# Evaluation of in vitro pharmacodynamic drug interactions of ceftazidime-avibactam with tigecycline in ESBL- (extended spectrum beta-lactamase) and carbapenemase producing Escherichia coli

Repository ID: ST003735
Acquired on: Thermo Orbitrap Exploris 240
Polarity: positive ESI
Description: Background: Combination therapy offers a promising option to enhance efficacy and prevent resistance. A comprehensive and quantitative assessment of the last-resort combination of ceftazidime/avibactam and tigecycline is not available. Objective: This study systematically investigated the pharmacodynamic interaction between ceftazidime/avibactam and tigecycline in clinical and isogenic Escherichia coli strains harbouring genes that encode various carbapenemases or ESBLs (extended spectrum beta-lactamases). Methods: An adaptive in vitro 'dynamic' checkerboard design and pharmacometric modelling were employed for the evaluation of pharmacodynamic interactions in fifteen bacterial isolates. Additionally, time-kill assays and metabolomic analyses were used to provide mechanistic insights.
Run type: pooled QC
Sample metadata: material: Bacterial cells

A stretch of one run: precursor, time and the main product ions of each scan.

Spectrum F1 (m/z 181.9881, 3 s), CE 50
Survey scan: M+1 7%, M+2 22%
60.616 830
71.209 999
122.208 792
135.194 827

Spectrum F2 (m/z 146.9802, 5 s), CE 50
64.927 623
84.081 999
123.964 662
138.028 234

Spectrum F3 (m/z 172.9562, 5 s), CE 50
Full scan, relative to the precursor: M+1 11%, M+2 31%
41.380 764
43.160 819
56.143 776
65.512 785
77.367 871
90.903 999
97.927 933
131.929 952

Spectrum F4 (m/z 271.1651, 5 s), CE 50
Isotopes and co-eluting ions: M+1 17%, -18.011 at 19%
67.604 299
70.065 549
76.005 284
93.732 305
156.403 312
185.754 285
228.418 999

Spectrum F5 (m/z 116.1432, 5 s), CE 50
70.065 999

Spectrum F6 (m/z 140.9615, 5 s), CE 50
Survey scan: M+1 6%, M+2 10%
42.895 959
43.810 963
44.611 928
52.797 929
55.962 907
72.081 999
72.227 900
80.819 917
120.805 928

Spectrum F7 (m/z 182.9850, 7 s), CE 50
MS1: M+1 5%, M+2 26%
45.321 883
48.626 999
58.538 996
91.021 925
113.963 973

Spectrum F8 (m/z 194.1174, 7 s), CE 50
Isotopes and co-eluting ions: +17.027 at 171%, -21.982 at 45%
45.556 877
48.114 999
50.760 902
58.065 958
69.675 755
77.072 943
86.469 858
107.527 842
135.044 939
171.279 777

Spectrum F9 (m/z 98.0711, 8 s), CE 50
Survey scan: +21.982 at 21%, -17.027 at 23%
67.009 226
81.022 224
98.071 999

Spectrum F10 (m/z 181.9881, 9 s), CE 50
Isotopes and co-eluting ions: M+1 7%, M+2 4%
49.887 904
51.930 999
54.971 859
56.324 810
66.778 793
78.407 939
90.002 966

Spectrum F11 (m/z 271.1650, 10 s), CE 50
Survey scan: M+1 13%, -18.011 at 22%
64.928 730
68.884 880
70.065 999
216.145 710

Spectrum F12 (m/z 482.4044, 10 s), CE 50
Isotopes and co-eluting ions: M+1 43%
65.273 372
71.260 368
91.181 350
112.329 317
228.407 999
235.100 384

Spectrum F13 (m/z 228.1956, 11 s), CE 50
110.797 999

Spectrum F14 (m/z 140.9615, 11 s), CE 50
44.530 622
58.019 594
72.081 999
90.161 599
132.646 648

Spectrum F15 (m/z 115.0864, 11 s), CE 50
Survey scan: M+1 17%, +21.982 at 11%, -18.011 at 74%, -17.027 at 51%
46.459 177
48.492 177
70.065 999
98.381 177

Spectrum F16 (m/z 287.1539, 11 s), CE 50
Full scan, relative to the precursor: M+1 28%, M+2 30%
81.976 377
180.081 999
231.741 358
283.055 340

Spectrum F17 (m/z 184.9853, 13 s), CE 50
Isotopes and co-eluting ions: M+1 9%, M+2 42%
43.361 839
55.889 999
59.750 859
85.305 804
135.003 953
181.161 789

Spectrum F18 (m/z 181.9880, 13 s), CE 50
44.069 843
55.000 999
122.025 899
162.888 951
171.971 853

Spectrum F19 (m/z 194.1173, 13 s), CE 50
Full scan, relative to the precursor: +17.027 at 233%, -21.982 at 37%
53.472 306
93.918 337
111.398 347
124.343 371
135.044 999
148.641 321

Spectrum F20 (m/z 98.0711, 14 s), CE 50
40.596 219
40.838 205
49.149 208
56.814 213
70.065 293
93.509 229
96.466 258
98.071 999

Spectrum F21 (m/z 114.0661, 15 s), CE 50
44.049 820
68.050 373
79.114 329
114.066 999

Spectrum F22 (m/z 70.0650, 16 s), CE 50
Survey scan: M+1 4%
43.054 11
70.065 999

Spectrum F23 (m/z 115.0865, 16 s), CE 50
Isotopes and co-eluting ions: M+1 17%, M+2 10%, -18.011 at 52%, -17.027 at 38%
45.269 126
48.093 137
49.146 136
57.058 135
57.830 124
62.719 146
70.065 999
78.909 134
79.841 126
94.521 159

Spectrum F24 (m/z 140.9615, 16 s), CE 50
71.732 560
72.081 999
86.906 534
95.344 529
99.685 565

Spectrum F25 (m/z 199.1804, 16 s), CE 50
46.104 504
46.493 591
48.623 587
49.842 630
55.262 583
68.149 604
74.096 999
85.626 551
90.883 508
100.357 595

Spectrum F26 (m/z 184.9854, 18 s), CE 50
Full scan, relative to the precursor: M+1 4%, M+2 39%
43.322 815
43.693 784
45.876 813
68.037 839
93.423 818
118.488 918
168.066 999

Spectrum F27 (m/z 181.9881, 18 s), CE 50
44.441 859
45.538 844
46.174 965
162.103 999

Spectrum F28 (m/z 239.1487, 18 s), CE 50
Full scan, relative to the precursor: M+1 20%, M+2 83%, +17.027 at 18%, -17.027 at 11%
124.681 269
135.749 331
155.719 328
156.107 295
162.000 273
223.799 321
228.418 999

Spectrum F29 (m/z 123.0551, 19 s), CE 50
52.321 291
56.149 285
79.851 298
96.530 274
123.055 999

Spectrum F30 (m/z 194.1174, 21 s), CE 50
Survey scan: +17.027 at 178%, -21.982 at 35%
44.092 597
46.054 568
64.450 550
135.044 999
175.632 584
